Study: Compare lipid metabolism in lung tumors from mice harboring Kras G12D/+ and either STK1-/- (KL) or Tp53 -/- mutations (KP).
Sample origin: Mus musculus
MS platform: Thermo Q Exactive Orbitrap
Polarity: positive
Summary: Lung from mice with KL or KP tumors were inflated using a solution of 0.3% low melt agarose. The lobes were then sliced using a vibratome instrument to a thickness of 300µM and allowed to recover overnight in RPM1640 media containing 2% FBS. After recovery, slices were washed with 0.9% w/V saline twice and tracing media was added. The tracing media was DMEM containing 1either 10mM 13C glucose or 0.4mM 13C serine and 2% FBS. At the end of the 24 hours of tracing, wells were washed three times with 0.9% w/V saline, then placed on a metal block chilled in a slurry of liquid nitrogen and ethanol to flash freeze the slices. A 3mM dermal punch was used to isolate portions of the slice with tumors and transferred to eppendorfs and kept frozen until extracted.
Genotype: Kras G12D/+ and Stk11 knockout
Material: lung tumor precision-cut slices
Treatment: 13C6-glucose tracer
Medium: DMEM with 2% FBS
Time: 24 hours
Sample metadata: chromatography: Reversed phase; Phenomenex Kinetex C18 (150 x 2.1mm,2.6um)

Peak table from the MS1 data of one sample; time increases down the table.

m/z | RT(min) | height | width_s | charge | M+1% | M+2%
786.600 | 15.65 | 7.9e5 | 2 | - | - | -
752.558 | 15.65 | 6.4e5 | 2 | - | - | -
846.752 | 15.65 | 6.2e5 | 3 | - | - | -
932.805 | 15.66 | 1.4e6 | 27 | - | - | -
886.808 | 15.66 | 6.1e5 | 9 | - | - | -
664.660 | 15.66 | 3.0e6 | 7 | 1 | 43 | 17
646.649 | 15.66 | 1.9e6 | 7 | 1 | 55 | -
908.845 | 15.67 | 2.2e6 | 48 | - | - | -
864.802 | 15.68 | 1.5e6 | 24 | 1 | 71 | -
828.743 | 15.69 | 2.4e6 | 15 | - | - | -
878.760 | 15.69 | 1.3e6 | 12 | - | - | -
728.633 | 15.69 | 9.4e5 | 7 | 1 | 60 | -
907.842 | 15.72 | 3.7e6 | 45 | - | - | -
922.726 | 15.72 | 2.0e6 | 11 | 1 | 51 | -
933.808 | 15.72 | 1.0e6 | 16 | - | - | -
879.763 | 15.72 | 9.0e5 | 15 | - | - | -
697.589 | 15.73 | 2.5e6 | 13 | 1 | 53 | -
829.747 | 15.73 | 1.5e6 | 13 | - | - | -
736.627 | 15.73 | 7.2e5 | 6 | - | - | -
734.620 | 15.73 | 7.0e5 | 7 | - | - | -
737.630 | 15.74 | 7.4e5 | 8 | 1 | 71 | 78
735.623 | 15.75 | 8.7e5 | 9 | - | - | -
914.797 | 15.76 | 2.2e6 | 20 | - | - | -
732.613 | 15.76 | 1.2e6 | 7 | 1 | 61 | -
953.756 | 15.76 | 1.0e6 | 20 | - | - | -
768.649 | 15.76 | 6.4e5 | 7 | 1 | 55 | -
910.785 | 15.77 | 2.4e6 | 23 | - | - | -
978.760 | 15.77 | 7.0e5 | 19 | - | - | -
981.768 | 15.78 | 1.0e6 | 14 | - | - | -
675.607 | 15.79 | 6.3e5 | 10 | - | - | -
915.798 | 15.80 | 8.2e5 | 23 | - | - | -
913.795 | 15.81 | 3.8e6 | 18 | - | - | -
747.604 | 15.81 | 9.0e5 | 18 | - | - | -
954.759 | 15.81 | 6.8e5 | 17 | - | - | -
1734.537 | 15.81 | 6.7e5 | 18 | - | - | -
978.819 | 15.82 | 2.8e6 | 18 | - | - | -
932.756 | 15.82 | 1.1e6 | 25 | - | - | -
1474.980 | 15.83 | 7.2e5 | 7 | 1 | 63 | -
982.772 | 15.83 | 7.0e5 | 13 | - | - | -
905.792 | 15.84 | 2.2e6 | 18 | - | - | -
708.613 | 15.85 | 2.2e6 | 7 | - | - | -
911.788 | 15.85 | 1.5e6 | 25 | - | - | -
979.823 | 15.85 | 9.7e5 | 15 | 1 | 30 | -
1469.021 | 15.86 | 1.2e6 | 9 | - | - | -
956.806 | 15.86 | 1.1e6 | 22 | - | - | -
977.757 | 15.86 | 8.4e5 | 23 | - | - | -
883.745 | 15.86 | 8.1e5 | 16 | - | - | -
1451.995 | 15.87 | 9.9e5 | 9 | - | - | -
918.805 | 15.87 | 8.2e5 | 14 | 1 | 76 | -
980.766 | 15.87 | 1.6e6 | 19 | - | - | -
711.623 | 15.87 | 1.4e6 | 8 | 1 | 63 | 100
601.519 | 15.87 | 1.0e6 | 7 | - | - | -
709.616 | 15.87 | 9.7e5 | 8 | 1 | 71 | -
895.705 | 15.87 | 7.5e5 | 21 | - | - | -
896.709 | 15.88 | 4.0e6 | 20 | 1 | 58 | 14
744.656 | 15.88 | 2.4e6 | 19 | - | - | -
1470.025 | 15.88 | 1.6e6 | 8 | - | - | -
929.748 | 15.88 | 1.4e6 | 28 | - | - | -
599.503 | 15.88 | 1.4e6 | 18 | 1 | 63 | -
715.637 | 15.88 | 1.2e6 | 7 | - | - | -
714.633 | 15.88 | 7.0e5 | 8 | - | - | -
858.755 | 15.88 | 6.5e5 | 15 | - | - | -
879.731 | 15.89 | 2.5e6 | 23 | - | - | -
917.802 | 15.89 | 1.6e6 | 19 | - | - | -
957.809 | 15.89 | 6.1e5 | 17 | - | - | -
879.791 | 15.90 | 2.4e6 | 17 | 1 | 41 | -
1452.999 | 15.90 | 8.3e5 | 8 | - | - | -
1736.476 | 15.90 | 8.2e5 | 16 | 1 | 69 | -
1730.516 | 15.90 | 7.1e5 | 10 | 1 | 119 | 80
882.741 | 15.91 | 2.7e6 | 20 | - | - | -
730.649 | 15.91 | 9.9e5 | 17 | - | - | -
1473.976 | 15.91 | 7.9e5 | 9 | - | - | -
893.698 | 15.93 | 2.6e6 | 19 | 1 | 58 | -
906.793 | 15.93 | 1.4e6 | 18 | 1 | 28 | -
1733.527 | 15.93 | 7.7e5 | 13 | - | - | -
1735.471 | 15.93 | 6.6e5 | 12 | - | - | -
997.804 | 15.94 | 4.1e6 | 16 | - | - | -
999.811 | 15.94 | 4.0e6 | 16 | 1 | 66 | -
602.512 | 15.94 | 1.0e6 | 16 | - | - | -
580.528 | 15.94 | 7.2e5 | 21 | - | - | -
930.750 | 15.94 | 6.6e6 | 27 | - | - | -
824.655 | 15.94 | 1.6e6 | 7 | 1 | 62 | 24
931.752 | 15.97 | 3.4e6 | 27 | - | - | -
964.809 | 15.97 | 7.0e5 | 12 | - | - | -
946.724 | 15.98 | 1.6e6 | 38 | 1 | 56 | -
943.714 | 15.98 | 1.2e6 | 29 | 1 | 77 | 34
932.845 | 15.98 | 8.0e5 | 21 | - | - | -
996.801 | 15.99 | 6.3e6 | 16 | - | - | -
927.741 | 15.99 | 5.1e6 | 29 | 1 | 62 | -
929.833 | 15.99 | 1.9e6 | 14 | - | - | -
930.840 | 16.01 | 1.0e6 | 12 | - | - | -
721.653 | 16.01 | 9.1e5 | 8 | 1 | 29 | -
953.835 | 16.03 | 6.6e6 | 110 | - | - | -
967.817 | 16.03 | 6.7e5 | 24 | - | - | -
884.802 | 16.04 | 1.8e6 | 18 | - | - | -
625.519 | 16.04 | 8.6e5 | 31 | - | - | -
955.805 | 16.05 | 7.0e5 | 5 | - | - | -
931.842 | 16.06 | 1.2e6 | 24 | - | - | -
720.650 | 16.07 | 1.2e6 | 10 | - | - | -
734.629 | 16.11 | 9.9e5 | 8 | 1 | 46 | -
947.747 | 16.12 | 8.7e5 | 22 | - | - | -
666.675 | 16.12 | 7.8e5 | 7 | 1 | 49 | -
728.634 | 16.13 | 8.4e5 | 7 | 1 | 54 | -
811.669 | 16.14 | 7.3e5 | 2 | 1 | 59 | -
876.800 | 16.15 | 4.7e6 | 20 | - | - | -
744.592 | 16.15 | 4.0e6 | 7 | 1 | 50 | 13
699.595 | 16.15 | 3.6e6 | 7 | 1 | 54 | -
680.633 | 16.15 | 2.4e6 | 16 | 1 | 51 | -
727.565 | 16.16 | 3.8e6 | 6 | 1 | 52 | 16
931.772 | 16.16 | 3.1e6 | 32 | 1 | 79 | -
981.787 | 16.16 | 8.0e5 | 30 | - | - | -
994.330 | 16.16 | 7.9e5 | 6 | 1 | 81 | 79
804.743 | 16.16 | 7.2e5 | 16 | - | - | -
888.791 | 16.16 | 7.2e5 | 18 | - | - | -
749.547 | 16.16 | 6.0e5 | 3 | - | - | -
856.766 | 16.17 | 1.1e6 | 15 | - | - | -
854.758 | 16.20 | 6.4e6 | 21 | 1 | 58 | -
886.785 | 16.20 | 2.9e6 | 23 | - | - | -
751.715 | 16.20 | 2.0e6 | 29 | - | - | -
979.832 | 16.20 | 1.7e6 | 19 | - | - | -
887.822 | 16.20 | 9.8e5 | 37 | - | - | -
982.790 | 16.20 | 6.8e5 | 13 | 1 | 54 | -
865.825 | 16.21 | 7.9e5 | 14 | - | - | -
856.794 | 16.22 | 1.5e6 | 19 | - | - | -
750.712 | 16.23 | 3.2e6 | 30 | - | - | -
887.788 | 16.23 | 1.9e6 | 24 | - | - | -
858.804 | 16.23 | 9.6e5 | 11 | - | - | -
889.795 | 16.24 | 3.0e6 | 25 | 1 | 71 | 30
1683.519 | 16.25 | 2.4e6 | 14 | - | - | -
874.714 | 16.25 | 7.3e5 | 17 | - | - | -
864.822 | 16.25 | 7.0e5 | 17 | - | - | -
865.795 | 16.25 | 6.5e5 | 5 | - | - | -
978.833 | 16.26 | 3.3e6 | 25 | - | - | -
1685.467 | 16.26 | 6.6e5 | 16 | - | - | -
1691.485 | 16.27 | 1.6e6 | 12 | - | - | -
980.837 | 16.28 | 6.7e5 | 15 | 1 | 48 | -
859.745 | 16.28 | 7.0e5 | 18 | - | - | -
857.798 | 16.29 | 2.1e6 | 18 | - | - | -
813.685 | 16.29 | 2.1e6 | 2 | 1 | 53 | -
1686.531 | 16.29 | 1.7e6 | 8 | 1 | 54 | 22
837.810 | 16.29 | 1.5e6 | 34 | - | - | -
886.820 | 16.29 | 1.4e6 | 40 | - | - | -
862.814 | 16.29 | 1.2e6 | 18 | - | - | -
894.804 | 16.29 | 1.0e6 | 18 | - | - | -
761.588 | 16.29 | 9.4e5 | 3 | - | - | -
1692.489 | 16.29 | 8.1e5 | 8 | - | - | -
889.831 | 16.29 | 7.4e5 | 25 | - | - | -
1737.567 | 16.29 | 6.0e5 | 16 | - | - | -
678.675 | 16.30 | 4.3e6 | 7 | 1 | 50 | 20
855.792 | 16.30 | 3.8e6 | 18 | - | - | -
869.698 | 16.30 | 3.3e6 | 18 | 1 | 59 | -
660.665 | 16.30 | 2.8e6 | 8 | 1 | 50 | 20
554.513 | 16.30 | 2.5e6 | 17 | 1 | 34 | -
551.503 | 16.30 | 2.1e6 | 20 | - | - | -
1684.526 | 16.30 | 1.4e6 | 12 | 1 | 142 | -
1687.474 | 16.30 | 1.4e6 | 15 | 1 | 110 | 67
860.810 | 16.30 | 1.3e6 | 17 | - | - | -
1002.851 | 16.30 | 1.1e6 | 29 | - | - | -
575.503 | 16.31 | 3.9e6 | 19 | 1 | 40 | -
855.731 | 16.31 | 2.5e6 | 20 | - | - | -
578.513 | 16.32 | 4.1e6 | 17 | 1 | 38 | -
1682.516 | 16.32 | 2.4e6 | 12 | - | - | -
861.813 | 16.33 | 2.0e6 | 19 | - | - | -
859.807 | 16.33 | 1.7e6 | 16 | - | - | -
552.506 | 16.33 | 9.5e5 | 17 | 1 | 28 | -
1679.506 | 16.33 | 8.5e5 | 12 | 1 | 116 | 77
871.704 | 16.33 | 7.5e5 | 18 | - | - | -
895.806 | 16.33 | 6.8e5 | 18 | - | - | -
1684.464 | 16.33 | 6.7e5 | 8 | - | - | -
923.837 | 16.33 | 6.1e5 | 16 | - | - | -
929.818 | 16.34 | 4.6e6 | 23 | - | - | -
636.665 | 16.34 | 4.2e6 | 6 | 1 | 47 | 18
872.709 | 16.34 | 4.1e6 | 19 | 1 | 59 | -
881.791 | 16.34 | 3.5e6 | 18 | - | - | -
858.741 | 16.34 | 3.0e6 | 20 | - | - | -
893.801 | 16.34 | 1.8e6 | 20 | - | - | -
863.819 | 16.34 | 1.4e6 | 17 | - | - | -
933.774 | 16.34 | 9.2e5 | 20 | - | - | -
518.368 | 16.34 | 8.9e5 | 71 | - | - | -
892.799 | 16.34 | 6.6e5 | 17 | - | - | -
570.524 | 16.35 | 1.9e6 | 7 | 1 | 53 | -
839.816 | 16.35 | 7.5e5 | 32 | - | - | -
752.718 | 16.35 | 6.3e5 | 27 | - | - | -
553.498 | 16.35 | 9.9e5 | 7 | - | - | -
1003.854 | 16.37 | 1.1e6 | 20 | - | - | -
839.779 | 16.37 | 7.5e5 | 17 | - | - | -
813.764 | 16.38 | 3.1e6 | 17 | 1 | 57 | -
810.754 | 16.38 | 2.7e6 | 16 | - | - | -
935.823 | 16.38 | 1.0e6 | 17 | 1 | 42 | -
860.769 | 16.38 | 7.9e5 | 18 | - | - | -
930.820 | 16.41 | 1.3e6 | 17 | - | - | -
934.819 | 16.41 | 1.1e6 | 27 | - | - | -
906.846 | 16.41 | 6.9e5 | 5 | - | - | -
957.789 | 16.41 | 6.8e5 | 26 | - | - | -
934.734 | 16.42 | 8.0e5 | 13 | - | - | -
811.757 | 16.42 | 1.3e6 | 18 | - | - | -
908.775 | 16.43 | 2.6e6 | 60 | - | - | -
687.623 | 16.43 | 8.3e5 | 13 | - | - | -
836.807 | 16.44 | 2.8e6 | 33 | - | - | -
923.748 | 16.44 | 1.2e6 | 43 | 1 | 78 | -
933.731 | 16.44 | 1.0e6 | 16 | - | - | -
589.516 | 16.46 | 1.3e6 | 7 | 1 | 43 | -
909.780 | 16.46 | 8.9e5 | 16 | - | - | -
814.689 | 16.46 | 6.0e5 | 2 | - | - | -
909.848 | 16.47 | 1.4e6 | 28 | - | - | -
874.727 | 16.48 | 6.5e5 | 12 | - | - | -
907.772 | 16.49 | 4.2e6 | 58 | - | - | -
936.801 | 16.49 | 1.0e6 | 20 | - | - | -
915.774 | 16.52 | 8.8e5 | 29 | - | - | -
958.821 | 16.53 | 3.2e6 | 21 | 1 | 75 | -
906.838 | 16.55 | 1.0e6 | 21 | - | - | -
1471.038 | 16.55 | 6.2e5 | 10 | - | - | -
932.828 | 16.55 | 1.1e6 | 32 | - | - | -
684.613 | 16.55 | 9.6e5 | 15 | - | - | -
813.684 | 16.56 | 4.4e6 | 2 | 1 | 49 | -
815.700 | 16.56 | 2.9e6 | 2 | 1 | 55 | -
760.585 | 16.56 | 2.4e6 | 2 | - | - | -
811.668 | 16.56 | 1.6e6 | 2 | - | - | -
703.574 | 16.56 | 1.5e6 | 2 | 1 | 41 | -
707.541 | 16.56 | 1.2e6 | 2 | - | - | -
810.601 | 16.56 | 1.1e6 | 3 | 1 | 38 | -
768.553 | 16.56 | 9.9e5 | 3 | - | - | -
724.527 | 16.56 | 8.8e5 | 2 | 1 | 63 | -
786.600 | 16.56 | 8.1e5 | 3 | - | - | -
736.576 | 16.56 | 7.1e5 | 2 | - | - | -
630.618 | 16.56 | 6.6e5 | 20 | - | - | -
748.527 | 16.56 | 6.6e5 | 3 | - | - | -
972.741 | 16.58 | 9.2e5 | 16 | - | - | -
998.816 | 16.61 | 3.2e6 | 27 | - | - | -
1132.312 | 16.62 | 4.0e6 | 7 | 1 | 50 | 22
956.766 | 16.62 | 3.3e6 | 23 | 1 | 61 | 25
863.746 | 16.62 | 2.1e6 | 26 | - | - | -
1002.827 | 16.62 | 1.7e6 | 23 | 1 | 61 | 28
982.821 | 16.62 | 8.7e5 | 21 | 1 | 69 | -
910.816 | 16.63 | 4.2e6 | 31 | 1 | 53 | 26
954.820 | 16.63 | 3.7e6 | 17 | - | - | -
923.726 | 16.63 | 1.6e6 | 21 | - | - | -
914.763 | 16.63 | 1.1e6 | 31 | - | - | -
1472.041 | 16.63 | 6.7e5 | 11 | - | - | -
529.497 | 16.64 | 3.5e6 | 6 | 1 | 38 | 9
913.831 | 16.64 | 1.3e6 | 25 | - | - | -
546.524 | 16.65 | 3.9e6 | 6 | 1 | 41 | 7
842.767 | 16.65 | 1.0e6 | 23 | - | - | -
860.797 | 16.66 | 4.8e6 | 23 | - | - | -
931.805 | 16.66 | 2.1e6 | 18 | - | - | -
955.821 | 16.66 | 1.1e6 | 18 | - | - | -
907.753 | 16.67 | 6.2e6 | 23 | 1 | 32 | -
1001.826 | 16.67 | 3.3e6 | 25 | - | - | -
913.761 | 16.67 | 1.6e6 | 30 | - | - | -
563.539 | 16.67 | 1.5e6 | 39 | - | - | -
864.749 | 16.67 | 1.3e6 | 26 | 1 | 48 | -
1000.823 | 16.67 | 1.1e6 | 26 | - | - | -
983.879 | 16.67 | 9.8e5 | 21 | 1 | 28 | -
924.729 | 16.67 | 6.1e5 | 19 | 1 | 35 | -
537.524 | 16.68 | 2.7e6 | 26 | - | - | -
841.765 | 16.68 | 1.6e6 | 22 | - | - | -
932.806 | 16.70 | 1.7e6 | 39 | - | - | -
943.817 | 16.71 | 1.4e6 | 21 | 1 | 68 | -
861.800 | 16.71 | 1.0e6 | 21 | - | - | -
891.780 | 16.71 | 9.3e5 | 21 | - | - | -
922.724 | 16.72 | 3.5e6 | 23 | - | - | -
538.527 | 16.72 | 1.0e6 | 27 | - | - | -
940.809 | 16.72 | 9.4e5 | 29 | - | - | -
585.524 | 16.72 | 6.9e5 | 21 | - | - | -
787.654 | 16.73 | 1.2e6 | 11 | 1 | 64 | 39
564.543 | 16.73 | 6.5e5 | 28 | - | - | -
929.798 | 16.73 | 6.5e5 | 14 | - | - | -
784.644 | 16.75 | 1.0e6 | 7 | 1 | 50 | 30
928.795 | 16.77 | 7.7e5 | 13 | - | - | -
884.770 | 16.77 | 6.7e5 | 22 | - | - | -
933.831 | 16.79 | 7.3e5 | 29 | - | - | -
977.756 | 16.80 | 2.7e6 | 17 | - | - | -
982.878 | 16.80 | 9.8e5 | 40 | - | - | -
580.529 | 16.81 | 1.3e6 | 47 | - | - | -
680.691 | 16.81 | 1.2e6 | 8 | 1 | 53 | 45
713.639 | 16.81 | 9.2e5 | 17 | 1 | 60 | 63
957.864 | 16.81 | 8.2e5 | 30 | - | - | -
993.730 | 16.81 | 7.5e5 | 16 | - | - | -
748.687 | 16.83 | 1.1e6 | 22 | - | - | -
746.680 | 16.84 | 6.4e6 | 23 | - | - | -
978.759 | 16.84 | 2.2e6 | 18 | 1 | 35 | 87
919.714 | 16.84 | 2.2e6 | 28 | 1 | 57 | -
905.747 | 16.84 | 2.1e6 | 28 | - | - | -
710.629 | 16.84 | 1.1e6 | 9 | 1 | 53 | 30
555.513 | 16.84 | 6.7e5 | 8 | 1 | 40 | -
572.540 | 16.85 | 1.0e6 | 10 | - | - | -
909.778 | 16.85 | 7.6e5 | 22 | - | - | -
956.863 | 16.87 | 1.0e6 | 25 | - | - | -
914.817 | 16.89 | 1.3e6 | 26 | 1 | 86 | -
656.618 | 16.90 | 6.2e5 | 10 | 1 | 49 | -
930.791 | 16.90 | 6.3e5 | 13 | - | - | -
747.684 | 16.91 | 3.5e6 | 24 | - | - | -
522.524 | 16.92 | 1.1e6 | 7 | - | - | -
505.498 | 16.92 | 7.7e5 | 6 | 1 | 38 | -
751.636 | 16.92 | 6.1e5 | 20 | 1 | 55 | -
954.790 | 16.96 | 5.8e6 | 18 | - | - | -
959.744 | 16.96 | 9.3e5 | 14 | - | - | -
764.657 | 16.96 | 6.3e5 | 11 | 1 | 61 | -
906.848 | 16.98 | 2.0e6 | 26 | - | - | -
912.800 | 16.98 | 1.2e6 | 27 | - | - | -
955.793 | 16.99 | 4.4e6 | 19 | 1 | 38 | 11
933.809 | 16.99 | 8.7e5 | 43 | - | - | -
846.756 | 17.00 | 1.3e6 | 13 | 1 | 60 | -
763.654 | 17.00 | 9.3e5 | 12 | - | - | -
760.644 | 17.02 | 1.1e6 | 9 | 1 | 60 | 30
535.508 | 17.03 | 7.4e5 | 21 | - | - | -
880.774 | 17.03 | 5.1e6 | 23 | 1 | 69 | -
660.613 | 17.03 | 8.0e5 | 82 | - | - | -
885.731 | 17.03 | 7.4e5 | 18 | 1 | 63 | -
644.624 | 17.03 | 6.4e5 | 15 | - | - | -
1273.160 | 17.04 | 1.3e6 | 15 | - | - | -
1269.209 | 17.04 | 1.3e6 | 12 | 1 | 36 | -
722.665 | 17.04 | 1.2e6 | 9 | 1 | 43 | -
648.576 | 17.06 | 3.1e6 | 20 | 1 | 24 | -
725.693 | 17.06 | 2.2e6 | 17 | 1 | 55 | -
1272.158 | 17.07 | 1.5e6 | 15 | - | - | -
882.785 | 17.07 | 1.2e6 | 29 | 1 | 62 | -
687.627 | 17.07 | 6.2e5 | 6 | - | - | -
642.618 | 17.08 | 4.8e6 | 16 | 1 | 44 | -
830.759 | 17.08 | 3.2e6 | 20 | 1 | 56 | 19
1267.202 | 17.08 | 3.0e6 | 14 | 1 | 96 | -
1250.176 | 17.08 | 9.0e5 | 12 | 1 | 101 | -
647.573 | 17.09 | 6.2e6 | 19 | - | - | -
978.849 | 17.09 | 2.2e6 | 26 | - | - | -
934.772 | 17.09 | 1.1e6 | 18 | - | - | -
857.760 | 17.09 | 7.3e5 | 12 | - | - | -
1274.164 | 17.10 | 7.5e5 | 14 | - | - | -
883.814 | 17.11 | 7.1e5 | 15 | - | - | -
836.797 | 17.12 | 1.9e6 | 25 | - | - | -
575.503 | 17.14 | 2.1e6 | 23 | - | - | -
938.816 | 17.14 | 1.6e6 | 24 | 1 | 78 | 28
979.853 | 17.14 | 1.6e6 | 27 | - | - | -
604.528 | 17.14 | 1.3e6 | 21 | - | - | -
905.799 | 17.14 | 1.2e6 | 18 | - | - | -
888.799 | 17.14 | 6.1e5 | 5 | - | - | -
577.519 | 17.15 | 1.4e6 | 40 | - | - | -
739.654 | 17.16 | 2.4e6 | 11 | 1 | 57 | 30
736.644 | 17.16 | 1.4e6 | 10 | - | - | -
882.810 | 17.17 | 7.3e5 | 13 | - | - | -
601.518 | 17.17 | 1.6e6 | 23 | - | - | -
888.829 | 17.17 | 6.2e5 | 11 | - | - | -
919.818 | 17.18 | 1.4e6 | 26 | 1 | 65 | 41
737.648 | 17.18 | 7.0e5 | 11 | - | - | -
1738.560 | 17.18 | 6.2e5 | 14 | - | - | -
1734.547 | 17.19 | 1.1e6 | 12 | 1 | 107 | 67
1739.503 | 17.19 | 9.7e5 | 14 | - | - | -
576.506 | 17.19 | 7.7e5 | 23 | - | - | -
860.770 | 17.19 | 7.6e5 | 5 | 1 | 63 | -
958.770 | 17.19 | 7.5e5 | 17 | - | - | -
840.750 | 17.19 | 6.8e5 | 25 | - | - | -
898.724 | 17.20 | 3.6e6 | 25 | 1 | 52 | -
907.806 | 17.20 | 2.5e6 | 20 | - | - | -
896.717 | 17.20 | 2.1e6 | 23 | 1 | 41 | -
578.512 | 17.20 | 1.3e6 | 18 | - | - | -
1004.857 | 17.20 | 7.0e5 | 5 | 1 | 41 | -
881.807 | 17.21 | 2.8e6 | 22 | - | - | -
889.833 | 17.21 | 6.7e5 | 18 | - | - | -
885.822 | 17.21 | 6.1e5 | 13 | - | - | -
1002.850 | 17.23 | 1.9e6 | 46 | - | - | -
916.808 | 17.23 | 1.4e6 | 23 | 1 | 60 | -
839.747 | 17.23 | 1.1e6 | 30 | - | - | -
885.757 | 17.23 | 8.9e5 | 19 | - | - | -
602.522 | 17.23 | 7.5e5 | 16 | - | - | -
1740.506 | 17.24 | 1.3e6 | 12 | 1 | 47 | -
887.827 | 17.24 | 8.3e5 | 21 | - | - | -
972.741 | 17.24 | 7.8e5 | 25 | - | - | -
890.797 | 17.24 | 1.3e6 | 16 | - | - | -
598.576 | 17.25 | 7.4e5 | 10 | 1 | 50 | -
895.714 | 17.26 | 3.2e6 | 25 | - | - | -
746.664 | 17.26 | 6.2e5 | 8 | 1 | 54 | -
837.773 | 17.27 | 3.7e6 | 21 | 1 | 46 | -
561.524 | 17.27 | 1.3e6 | 27 | - | - | -
789.670 | 17.27 | 8.0e5 | 15 | - | - | -
900.731 | 17.27 | 7.0e5 | 17 | - | - | -
725.611 | 17.29 | 9.5e5 | 16 | - | - | -
886.784 | 17.30 | 1.8e6 | 26 | - | - | -
701.623 | 17.30 | 9.3e5 | 18 | - | - | -
813.685 | 17.31 | 2.3e6 | 2 | - | - | -
815.700 | 17.31 | 1.8e6 | 2 | 1 | 71 | -
761.589 | 17.31 | 1.0e6 | 2 | - | - | -
703.574 | 17.31 | 9.8e5 | 3 | - | - | -
737.578 | 17.31 | 8.7e5 | 2 | - | - | -
724.527 | 17.31 | 8.3e5 | 2 | 1 | 51 | -
707.541 | 17.31 | 8.2e5 | 4 | - | - | -
811.667 | 17.31 | 8.1e5 | 2 | - | - | -
810.601 | 17.31 | 7.9e5 | 3 | - | - | -
889.794 | 17.31 | 2.5e6 | 24 | - | - | -
841.785 | 17.32 | 9.8e5 | 13 | - | - | -
836.770 | 17.33 | 6.5e6 | 21 | - | - | -
724.608 | 17.33 | 3.1e6 | 18 | - | - | -
907.784 | 17.33 | 6.5e5 | 4 | - | - | -
887.787 | 17.35 | 1.2e6 | 24 | - | - | -
702.626 | 17.35 | 6.3e5 | 16 | - | - | -
723.604 | 17.36 | 5.3e6 | 19 | - | - | -
933.857 | 17.36 | 1.9e6 | 33 | - | - | -
909.730 | 17.36 | 1.9e6 | 18 | - | - | -
910.734 | 17.38 | 1.1e6 | 20 | - | - | -
647.503 | 17.38 | 8.5e5 | 22 | - | - | -
730.649 | 17.39 | 7.1e5 | 29 | - | - | -
911.789 | 17.40 | 1.6e6 | 19 | - | - | -
